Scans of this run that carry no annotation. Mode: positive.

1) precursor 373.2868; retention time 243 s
strong (>30%): 143.066 149.995 151.011 161.063 187.044 199.153 215.150 221.912 243.096 247.098 268.085 269.159 289.974 294.217 295.235 321.152 332.185 341.118 355.154 358.201 371.143 371.185

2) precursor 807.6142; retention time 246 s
strong (>30%): 411.177
medium (5-30%): 164.146 200.151 205.076 254.072 281.041 342.991 379.105 382.016 387.245 389.728 395.247 395.294 401.178 401.238 412.187 413.193 417.236 419.241 421.252 541.249 568.274

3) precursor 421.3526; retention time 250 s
strong (>30%): 219.065 331.152 333.166 419.241
medium (5-30%): 117.066 149.134 163.006 203.112 233.136 261.026 264.147 273.109 288.171 290.157 332.149 334.172 343.028 343.225 373.198 375.210 403.244 404.253

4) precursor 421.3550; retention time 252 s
strong (>30%): 331.153 333.167 373.200 419.240
medium (5-30%): 205.088 207.094 231.187 247.130 263.146 264.137 281.142 289.016 292.171 295.212 309.159 310.144 332.152 334.169 343.226 346.142 374.255 402.275

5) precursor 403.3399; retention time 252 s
strong (>30%): 145.111 255.994 401.227
medium (5-30%): 101.024 149.095 151.072 157.058 184.092 213.086 217.092 221.056 226.090 235.020 279.116 292.133 301.156 326.199 331.891 337.146 343.187 343.216 367.122

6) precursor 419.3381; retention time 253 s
strong (>30%): 331.152 332.156 333.168 403.241 417.226
medium (5-30%): 103.940 135.080 167.067 191.066 219.062 259.164 264.130 292.162 303.117 320.168 322.158 329.137 343.225 373.198 386.247 401.243 404.249

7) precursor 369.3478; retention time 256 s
strong (>30%): 98.033 295.192 351.252
medium (5-30%): 96.092 109.101 115.090 141.053 221.124 222.122 225.146 231.039 232.969 235.127 241.166 254.184 255.199 283.186 349.210 350.271 354.248 358.150 367.336

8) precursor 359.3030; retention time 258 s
strong (>30%): 303.240 357.204
medium (5-30%): 119.094 122.107 163.113 179.071 197.145 217.081 221.123 229.152 274.199 283.181 289.923 293.163 306.285 312.195 317.083 317.161 327.293 341.167 341.207 345.284

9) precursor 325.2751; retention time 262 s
strong (>30%): 111.113 121.098 147.044 149.025 151.160 169.116 173.124 188.986 197.900 231.114 231.147 247.114 251.150 260.962 265.255 277.188 278.183 285.271 291.235 294.293 323.233 323.288

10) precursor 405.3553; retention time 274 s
strong (>30%): 403.242
medium (5-30%): 95.092 109.097 122.092 132.990 135.117 150.064 153.099 161.036 183.107 189.080 229.125 239.163 248.170 256.141 306.159 322.259 329.236 332.182 339.199 341.152 373.655

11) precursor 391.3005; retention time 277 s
strong (>30%): 153.050 175.074 303.120
medium (5-30%): 107.047 119.044 147.040 149.025 150.062 152.043 177.054 185.106 191.069 195.069 207.070 223.060 233.083 245.116 261.117 287.165 304.129 306.898 371.186

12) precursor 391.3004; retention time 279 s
strong (>30%): 303.121
medium (5-30%): 147.040 149.025 150.030 151.037 152.043 175.074 177.055 185.123 204.112 207.065 219.068 219.097 285.114 287.163 291.105 304.121 338.668 361.233 367.206 373.203 389.225

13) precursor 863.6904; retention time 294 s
strong (>30%): 383.219 443.238 444.241
medium (5-30%): 219.137 269.060 309.234 355.076 383.379 384.221 384.458 401.241 405.253 412.718 437.228 441.292 445.219 445.255 461.246 485.271 525.150 589.408 781.591

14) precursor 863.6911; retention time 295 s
strong (>30%): 383.219 384.219 443.241
medium (5-30%): 95.088 385.209 394.258 396.149 404.241 441.235 441.303 443.322 444.243 445.250 446.303 487.290 517.626 527.990 534.185 595.131 610.711 652.206 797.233

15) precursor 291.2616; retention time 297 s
strong (>30%): 160.134 189.162 239.138 249.155 273.213
medium (5-30%): 107.088 117.068 123.117 133.052 142.123 144.104 181.063 201.121 205.045 229.077 234.091 235.094 237.210 257.186 267.226 273.254 289.110

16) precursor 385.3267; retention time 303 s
strong (>30%): 207.103 309.203
medium (5-30%): 97.024 139.032 147.112 149.133 157.088 165.121 172.987 183.102 224.107 225.064 273.163 296.187 299.031 309.155 310.208 327.208 342.234 344.200 371.287 383.322

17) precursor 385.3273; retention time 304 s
strong (>30%): 207.097 295.188 296.188 309.204 383.274
medium (5-30%): 137.094 169.092 187.114 192.089 205.121 211.063 291.180 295.234 307.241 310.206 327.237 335.211 351.983 353.179 364.270 366.264 383.228

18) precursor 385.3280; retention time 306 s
strong (>30%): 149.068 199.157 206.871 213.131 218.074 260.167 293.169 295.188 298.175 300.778 309.199 315.191 353.235 360.765 383.271
medium (5-30%): 134.072 159.041 220.100 229.075 316.270 340.147 354.190

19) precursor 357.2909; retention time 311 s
strong (>30%): 119.060 183.055 211.101 222.230 227.178 232.927 235.147 237.069 237.875 243.115 253.118 274.914 281.195 285.112 286.080 288.924 291.273 301.252 302.850 303.238 311.168 337.263

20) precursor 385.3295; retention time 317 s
strong (>30%): 136.118 151.146 162.099 184.123 201.079 217.078 231.099 253.137 274.120 297.287 304.035 307.196 309.129 309.202 340.002 355.173 364.150 365.275 371.200 382.210 383.227 383.278

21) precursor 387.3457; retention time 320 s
strong (>30%): 385.237
medium (5-30%): 107.045 118.092 149.016 177.077 183.071 187.080 193.002 219.162 223.115 233.091 235.061 274.130 275.116 280.238 283.147 287.159 288.114 296.163 307.166 349.180 368.228

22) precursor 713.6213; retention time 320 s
strong (>30%): 167.074 207.116 219.212 262.940 275.175 280.155 307.205 312.149 318.249 336.249 363.215 375.238 376.278 403.242 417.221 465.053 468.161 566.253 609.255 620.366 666.278 710.691

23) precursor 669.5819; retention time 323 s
strong (>30%): 121.099 140.072 163.083 181.082 206.115 209.155 221.160 226.103 276.113 299.205 320.247 336.244 337.233 358.165 370.224 408.223 443.076 467.189 582.404 582.850 594.320 666.397

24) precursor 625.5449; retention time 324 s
strong (>30%): 145.066 181.085 200.110 229.050 256.183 268.082 268.998 270.927 289.179 299.904 367.244 378.269 387.817 414.859 432.804 499.414 516.282 542.160 580.111 588.176 608.392 623.299

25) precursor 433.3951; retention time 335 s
strong (>30%): 121.043 123.125 171.142 177.004 177.163 189.117 205.107 215.143 239.005 280.883 330.102 331.238 345.208 346.218 351.242 361.291 368.184 396.301 402.281 431.238 431.266 431.412

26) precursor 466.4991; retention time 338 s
strong (>30%): 119.085 123.115 140.143 143.094 158.152 242.949 247.135 292.132 327.191 352.160 374.688 386.230 392.236 401.221 411.162 431.818 440.289 447.218 447.306 452.379 460.191 464.237

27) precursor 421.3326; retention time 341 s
strong (>30%): 109.067 146.985 147.986 149.024 167.142 199.091 216.922 275.151 278.063 305.243 321.141 338.883 341.269 342.271 351.181 361.107 363.026 377.177 378.237 391.183 401.094 419.227

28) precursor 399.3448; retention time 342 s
strong (>30%): 199.074 299.164
medium (5-30%): 139.070 157.063 161.104 177.092 196.048 224.021 243.148 244.105 266.148 279.210 283.265 293.116 294.218 300.165 341.681 352.131 359.186 366.977 368.939 397.239

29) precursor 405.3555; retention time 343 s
strong (>30%): 387.249 388.254 403.244
medium (5-30%): 109.099 159.087 182.108 195.147 207.139 219.099 255.177 273.198 274.159 283.264 304.160 315.158 321.208 326.217 339.200 340.039 358.210 402.366 403.360

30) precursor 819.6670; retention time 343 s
strong (>30%): 421.233
medium (5-30%): 167.078 211.144 221.059 310.190 321.147 322.148 335.060 343.220 359.137 368.205 390.274 421.144 422.238 423.241 437.228 445.269 455.311 482.302 752.643 793.854 815.505

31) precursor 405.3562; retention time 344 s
strong (>30%): 387.251 388.258 402.359 403.249
medium (5-30%): 191.154 192.151 207.096 217.160 235.027 237.112 251.084 272.945 274.150 275.116 282.973 283.266 284.262 285.270 297.171 323.249 362.247 403.361

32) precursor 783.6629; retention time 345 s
strong (>30%): 421.231 422.239
medium (5-30%): 132.993 203.051 203.141 221.062 259.140 299.208 307.910 321.147 347.194 366.276 383.083 385.290 386.228 416.661 430.919 433.289 447.237 471.323 597.143 701.479

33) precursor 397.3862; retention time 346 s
strong (>30%): 98.034 113.019 169.083 183.103 254.185 281.221 283.192 284.187 295.186 297.219 298.226 309.207 311.236 317.207 323.221 378.295 379.281 380.287 391.198 395.291
medium (5-30%): 199.069 269.175

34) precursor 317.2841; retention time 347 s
strong (>30%): 95.051 131.085 195.080 201.025 201.166 207.161 222.063 299.201 315.227
medium (5-30%): 117.068 145.068 145.094 161.094 171.073 172.120 176.006 187.888 195.102 248.238 257.183 260.118 285.135

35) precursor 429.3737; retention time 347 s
strong (>30%): 93.077 107.051 128.075 148.081 174.139 199.102 214.089 223.162 236.909 249.117 273.132 290.175 299.146 302.127 339.151 341.210 343.157 359.178 365.150 366.245 397.245 398.258

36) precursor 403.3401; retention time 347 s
strong (>30%): 283.264 287.141 315.156 387.252 401.223
medium (5-30%): 107.047 111.046 128.066 155.091 157.081 174.102 219.064 223.992 225.967 245.144 265.261 270.986 277.238 282.835 323.259 368.248 383.301

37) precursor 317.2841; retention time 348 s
strong (>30%): 299.203 315.228
medium (5-30%): 117.075 131.051 175.114 179.961 195.135 221.118 223.170 232.141 233.188 258.292 265.190 272.166 279.083 279.146 279.240 298.248 301.209 315.166 315.192

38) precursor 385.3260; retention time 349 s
strong (>30%): 93.071 133.064 144.945 149.088 160.082 166.110 175.072 175.934 181.046 211.095 218.096 245.079 247.170 263.175 321.203 322.206 340.221 345.209 353.199 367.246 368.240 383.276

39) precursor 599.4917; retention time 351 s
strong (>30%): 225.112 365.225 505.343 507.340 552.342
medium (5-30%): 150.066 163.118 226.967 230.123 259.167 317.216 323.223 328.236 376.255 385.227 386.251 442.263 450.304 490.000 506.351 574.775 592.251

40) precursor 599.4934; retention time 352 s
strong (>30%): 225.109 365.230 505.347 506.365
medium (5-30%): 140.001 157.100 163.115 194.092 194.999 203.134 207.061 309.965 327.094 359.234 366.238 405.279 408.975 412.231 413.234 507.325 552.356 595.868

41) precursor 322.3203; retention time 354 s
strong (>30%): 135.084 140.081 144.094 156.112 157.098 169.105 175.062 185.152 186.133 189.120 193.122 202.126 203.146 204.148 219.167 224.176 226.149 254.195 277.221 284.168 285.212 320.256

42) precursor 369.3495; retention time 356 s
strong (>30%): 97.024 113.021 142.059 174.051 197.079 233.188 351.246
medium (5-30%): 98.034 133.104 141.050 143.071 155.005 171.064 183.067 201.035 225.118 285.111 327.209 329.195 337.207 353.187 355.337

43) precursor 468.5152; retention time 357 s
strong (>30%): 105.065 107.089 109.100 124.085 140.141 185.124 208.107 259.094 268.093 275.239 324.185 327.896 331.042 359.225 363.192 366.263 367.303 391.149 415.052 427.283 466.233 466.778

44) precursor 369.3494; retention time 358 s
strong (>30%): 113.020 142.061 171.072 174.052 182.116 183.062 184.072 233.190 254.170 261.221 265.108 284.138 327.194 351.255
medium (5-30%): 97.026 125.057 127.044 142.942 157.049 171.012 184.051 263.326

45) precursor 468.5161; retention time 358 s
strong (>30%): 133.061 140.143 145.130 175.077 200.055 201.092 212.087 215.065 239.159 255.138 269.157 279.206 283.183 313.171 342.263 390.269 406.275 409.292 430.294 449.312 450.388 466.294

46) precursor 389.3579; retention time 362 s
strong (>30%): 135.126 149.023 183.033 185.130 191.054 212.990 213.966 217.025 220.202 229.182 251.045 251.272 257.965 267.170 297.098 329.192 341.312 345.246 354.135 369.202 387.170 387.250

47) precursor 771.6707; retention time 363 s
strong (>30%): 107.009 199.108 201.829 267.155 287.087 302.192 332.170 338.144 339.228 343.127 352.273 365.206 373.243 392.210 397.287 403.248 429.205 476.993 482.249 661.834 687.336 769.300

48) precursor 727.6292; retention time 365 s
strong (>30%): 142.064 169.103 175.112 297.143 299.129 315.009 317.153 337.102 343.172 353.918 361.236 389.267 411.288 413.163 413.276 465.157 479.235 481.284 506.151 577.383 668.259 688.386

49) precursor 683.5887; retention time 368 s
strong (>30%): 156.065 159.962 194.084 211.133 226.124 257.142 265.197 286.148 319.209 326.916 337.254 357.166 359.213 362.191 416.999 419.208 475.202 493.519 554.022 625.151 659.791 680.632

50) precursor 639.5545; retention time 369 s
strong (>30%): 164.106 167.117 175.102 178.111 186.093 214.139 215.084 228.130 244.137 250.228 255.219 291.240 298.855 347.173 355.107 363.260 400.171 493.157 540.811 549.825 560.279 622.274

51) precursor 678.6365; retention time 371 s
strong (>30%): 109.928 134.088 169.106 177.109 191.113 205.134 247.204 296.157 306.146 319.227 339.160 360.074 365.261 405.284 406.956 527.274 597.335 652.341 653.424 664.425 675.379 676.854

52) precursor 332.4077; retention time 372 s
strong (>30%): 205.082 240.268
medium (5-30%): 91.051 161.094 169.101 177.127 183.147 191.116 221.836 227.022 227.142 241.271 258.107 259.125 279.241 281.146 287.092 289.924 301.230 307.251 313.286 317.217

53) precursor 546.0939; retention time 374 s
strong (>30%): 201.997 203.994 415.930 417.929 419.928
medium (5-30%): 130.044 166.015 205.983 232.979 257.082 273.077 338.695 371.245 389.940 391.939 392.196 416.944 418.933 420.928 421.926 518.779 529.328

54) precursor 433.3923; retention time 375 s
strong (>30%): 133.085 191.077 193.079 207.102 215.101 227.067 238.994 239.091 256.183 257.104 297.151 321.175 335.203 355.302 374.260 377.261 392.295 400.160 406.225 413.310 417.308 418.309

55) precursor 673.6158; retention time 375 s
strong (>30%): 359.217 360.221
medium (5-30%): 149.092 173.052 191.069 192.072 233.113 245.111 257.108 335.178 337.233 338.241 341.209 538.371
weak (<5%): 145.032 165.091 179.037 196.041 199.151 243.097 394.663 409.210

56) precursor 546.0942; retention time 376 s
strong (>30%): 201.996 203.993 415.933 417.929 419.923
medium (5-30%): 122.977 130.040 132.037 166.020 168.015 204.996 205.991 231.094 283.131 321.043 387.942 389.931 391.939 414.286 418.927 420.931 421.921

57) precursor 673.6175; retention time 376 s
strong (>30%): 359.218
medium (5-30%): 191.068 192.070 205.094 216.115 223.142 235.134 245.114 257.112 337.233 338.238 341.204 342.214 350.235 359.161 360.222 365.265 371.171 444.218 572.419 671.354 671.404

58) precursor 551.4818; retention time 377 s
strong (>30%): 203.993 419.929 420.933 421.921 532.275 549.961
medium (5-30%): 124.970 205.991 207.989 238.118 243.120 257.103 274.147 275.116 275.139 285.079 287.163 294.099 392.933 423.920 425.213 549.281

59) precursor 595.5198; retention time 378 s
strong (>30%): 137.023 153.129 155.064 161.105 170.125 171.063 185.080 188.078 230.118 243.132 251.240 259.116 262.107 279.091 279.201 279.231 319.224 329.198 379.262 469.238 509.273 584.383

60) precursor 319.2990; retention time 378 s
strong (>30%): 109.099 133.101 135.115 137.058 139.146 141.044 147.089 161.100 180.098 187.116 189.168 201.133 201.170 226.193 233.174 240.008 243.172 257.108 263.215 301.211 304.238 317.214

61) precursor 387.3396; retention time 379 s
strong (>30%): 94.964 111.078 121.101 129.972 149.140 184.144 216.958 223.079 227.095 233.129 237.168 239.105 259.991 286.213 295.165 317.665 330.188 344.229 385.160 385.234
medium (5-30%): 233.152 309.162

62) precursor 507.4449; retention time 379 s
strong (>30%): 106.071 112.051 143.088 189.130 195.095 200.101 219.112 221.108 230.136 248.130 285.187 368.215 377.215 389.227 421.218 422.253 427.240 436.257 463.205 467.264 469.321 505.317

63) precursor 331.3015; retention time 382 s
strong (>30%): 63.001 121.103 125.096 129.069 136.125 155.108 159.121 171.118 173.075 199.025 200.152 201.076 210.082 221.113 252.205 258.053 264.233 274.078 281.243 297.223 312.217 329.082

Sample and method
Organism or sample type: Cyanobacteria
Mass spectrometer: maXis
Preparation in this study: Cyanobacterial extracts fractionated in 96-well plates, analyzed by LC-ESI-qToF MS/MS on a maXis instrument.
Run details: method: LC-ESI-qToF MS/MS, maXis
Title: Cyanobacteria
